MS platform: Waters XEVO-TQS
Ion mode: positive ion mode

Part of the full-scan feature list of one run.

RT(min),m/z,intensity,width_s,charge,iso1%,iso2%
5.92,584.981,2.4e7,15,-,-,-
5.92,686.563,2.2e7,8,-,-,-
5.94,832.498,2.2e7,15,-,-,-
6.00,694.628,2.9e7,150,-,-,-
6.00,585.109,2.4e7,34,-,-,-
6.00,833.650,2.3e7,11,-,-,-
6.00,694.820,2.2e7,6,-,-,-
6.00,695.012,2.2e7,7,-,-,-
6.05,833.906,2.3e7,56,-,-,-
6.05,833.778,2.3e7,18,-,-,-
6.09,833.970,2.7e7,15,-,-,-
6.11,240.074,2.6e7,174,-,-,-
6.11,832.562,2.3e7,9,-,-,-
6.15,712.550,2.8e7,159,-,-,-
6.21,694.884,2.5e7,8,-,-,-
6.21,694.756,2.5e7,30,-,-,-
6.26,715.302,2.6e7,49,-,-,-
6.26,585.109,2.6e7,8,-,-,-
6.30,585.045,2.3e7,7,-,-,-
6.32,240.138,2.7e7,72,-,-,-
6.32,833.970,2.4e7,9,-,-,-
6.34,833.842,2.4e7,70,-,-,-
6.36,694.820,2.3e7,26,-,-,-
6.44,760.363,2.2e7,15,-,-,-
6.45,240.394,2.4e7,18,-,-,-
6.49,760.299,2.8e7,103,-,-,-
6.49,831.602,2.5e7,25,-,-,-
6.51,694.756,2.2e7,8,-,-,-
6.61,585.109,2.5e7,15,-,-,-
6.61,834.034,2.3e7,21,-,-,-
6.63,303.644,3.7e7,9,-,-,-
6.63,240.266,2.7e7,136,-,-,-
6.64,612.377,2.4e7,21,-,-,-
6.64,832.370,2.2e7,6,-,-,-
6.68,585.237,2.5e7,16,-,-,-
6.68,686.499,2.2e7,7,-,-,-
6.72,327.394,2.6e7,65,-,-,-
6.72,536.269,2.5e7,13,-,-,-
6.76,694.756,2.8e7,35,-,-,-
6.76,694.820,2.2e7,8,-,-,-
6.78,240.330,2.6e7,83,-,-,-
6.80,585.173,2.5e7,56,-,-,-
6.84,585.301,2.5e7,38,-,-,-
6.89,833.906,2.5e7,56,-,-,-
6.89,715.302,2.4e7,15,-,-,-
6.93,833.970,2.6e7,58,-,-,-
6.93,832.562,2.5e7,51,-,-,-
6.97,834.034,2.4e7,13,-,-,-
7.01,694.884,2.3e7,9,-,-,-
7.12,535.757,2.8e7,171,-,-,-
7.16,686.627,2.1e7,8,-,-,-
7.18,513.801,2.9e7,16,-,-,-
7.18,831.602,2.4e7,26,-,-,-
7.20,833.202,2.5e7,11,-,-,-
7.23,834.098,2.3e7,11,-,-,-
7.25,327.394,2.6e7,25,-,-,-
7.27,832.626,2.7e7,121,-,-,-
7.29,832.562,2.4e7,27,-,-,-
7.31,833.266,2.2e7,11,-,-,-
7.33,715.302,2.4e7,13,-,-,-
7.35,585.109,2.5e7,14,-,-,-
7.35,585.237,2.5e7,26,-,-,-
7.35,585.045,2.4e7,17,-,-,-
7.39,734.376,2.7e7,48,-,-,-
7.39,832.370,2.3e7,8,-,-,-
7.41,833.778,2.3e7,18,-,-,-
7.50,686.819,2.1e7,7,-,-,-
7.52,833.842,2.4e7,37,-,-,-
7.54,833.202,2.8e7,16,-,-,-
7.56,760.299,2.6e7,38,-,-,-
7.60,715.302,2.4e7,17,-,-,-
7.62,834.098,2.4e7,24,-,-,-
7.62,535.693,2.4e7,30,-,-,-
7.63,585.045,2.5e7,29,-,-,-
7.65,584.981,2.6e7,16,-,-,-
7.65,585.173,2.6e7,8,-,-,-
7.65,585.301,2.5e7,7,-,-,-
7.69,585.109,2.4e7,8,-,-,-
7.71,240.202,2.6e7,202,-,-,-
7.71,240.394,2.5e7,9,-,-,-
7.71,612.377,2.4e7,19,-,-,-
7.71,686.755,2.4e7,7,-,-,-
7.71,833.906,2.4e7,25,-,-,-
7.73,240.330,2.7e7,40,-,-,-
7.81,694.820,2.4e7,25,-,-,-
7.84,694.884,2.3e7,21,-,-,-
7.94,240.394,2.4e7,16,-,-,-
7.94,832.370,2.3e7,9,-,-,-
7.94,239.946,2.2e7,5,-,-,-
7.96,327.394,2.6e7,34,-,-,-
7.96,832.306,2.3e7,15,-,-,-
7.98,686.435,2.8e7,134,-,-,-
8.03,834.034,2.3e7,8,-,-,-
8.07,126.052,8.3e7,29,-,-,-
8.07,125.988,8.2e7,30,-,-,-
8.07,126.180,7.6e7,30,-,-,-
8.07,125.860,7.6e7,26,-,-,-
8.07,126.116,7.3e7,30,-,-,-
8.07,125.668,7.3e7,29,-,-,-
8.07,125.540,5.6e7,31,-,-,-
8.07,166.962,2.7e7,7,-,-,-
8.09,125.604,6.3e7,32,-,-,-
8.09,125.476,4.1e7,26,-,-,-
8.11,125.732,7.0e7,32,-,-,-
8.11,167.090,2.6e7,8,-,-,-
8.13,125.924,8.0e7,31,-,-,-
8.13,126.244,5.9e7,31,-,-,-
8.17,125.796,7.5e7,31,-,-,-
8.17,126.308,3.7e7,24,-,-,-
8.21,612.377,2.5e7,14,-,-,-
8.21,833.970,2.3e7,9,-,-,-
8.24,487.749,2.6e7,128,-,-,-
8.24,694.820,2.4e7,23,-,-,-
8.26,833.906,2.4e7,13,-,-,-
8.28,240.202,2.5e7,21,-,-,-
8.32,831.602,2.5e7,33,-,-,-
8.40,686.499,2.7e7,11,-,-,-
8.42,734.376,2.5e7,9,-,-,-
8.49,712.550,2.6e7,78,-,-,-
8.55,832.562,2.4e7,23,-,-,-
8.57,240.138,2.5e7,5,-,-,-
8.59,833.778,2.5e7,7,-,-,-
8.61,535.693,2.4e7,11,-,-,-
8.68,585.109,2.6e7,10,-,-,-
8.68,585.237,2.5e7,9,-,-,-
8.68,834.034,2.4e7,11,-,-,-
8.68,585.301,2.3e7,9,-,-,-
8.76,694.820,2.5e7,40,-,-,-
8.78,833.906,2.3e7,19,-,-,-
8.80,327.394,2.4e7,10,-,-,-
8.82,831.602,2.6e7,18,-,-,-
8.85,833.842,2.4e7,13,-,-,-
8.85,694.756,2.4e7,31,-,-,-
8.87,535.693,2.6e7,8,-,-,-
8.87,240.138,2.4e7,14,-,-,-
8.87,734.376,2.4e7,18,-,-,-
8.87,833.202,2.3e7,29,-,-,-
8.89,715.302,2.7e7,48,-,-,-
8.93,513.801,2.8e7,9,-,-,-
8.97,832.626,2.6e7,49,-,-,-
9.02,833.778,2.5e7,9,-,-,-
9.10,536.269,2.3e7,22,-,-,-
9.12,240.330,2.7e7,85,-,-,-
9.12,831.602,2.5e7,21,-,-,-
9.14,833.714,2.3e7,16,-,-,-
9.21,833.906,2.3e7,21,-,-,-
9.27,585.301,2.7e7,23,-,-,-
9.27,834.098,2.2e7,29,-,-,-
9.29,760.363,2.2e7,19,-,-,-
9.31,686.563,2.2e7,8,-,-,-
9.35,327.394,2.6e7,37,-,-,-
9.35,240.010,2.4e7,48,-,-,-
9.37,585.173,2.6e7,30,-,-,-
9.37,585.237,2.5e7,34,-,-,-
9.39,584.981,2.4e7,19,-,-,-
9.41,535.693,2.4e7,18,-,-,-
9.42,832.562,2.6e7,45,-,-,-
9.46,831.602,2.5e7,15,-,-,-
9.50,240.266,2.7e7,166,-,-,-
9.56,612.377,2.9e7,23,-,-,-
9.56,694.756,2.5e7,14,-,-,-
9.56,833.970,2.4e7,34,-,-,-
9.56,686.563,2.3e7,11,-,-,-
9.58,833.842,2.4e7,34,-,-,-
9.63,585.301,2.6e7,10,-,-,-
9.63,833.778,2.3e7,9,-,-,-
9.63,760.363,2.2e7,8,-,-,-
9.73,831.602,2.6e7,9,-,-,-
9.75,585.109,2.7e7,43,-,-,-
9.75,832.370,2.5e7,14,-,-,-
9.77,536.269,2.3e7,17,-,-,-
9.79,715.302,2.6e7,27,-,-,-
9.82,834.098,2.3e7,9,-,-,-
9.84,515.914,2.3e7,9,-,-,-
9.90,240.074,2.8e7,11,-,-,-
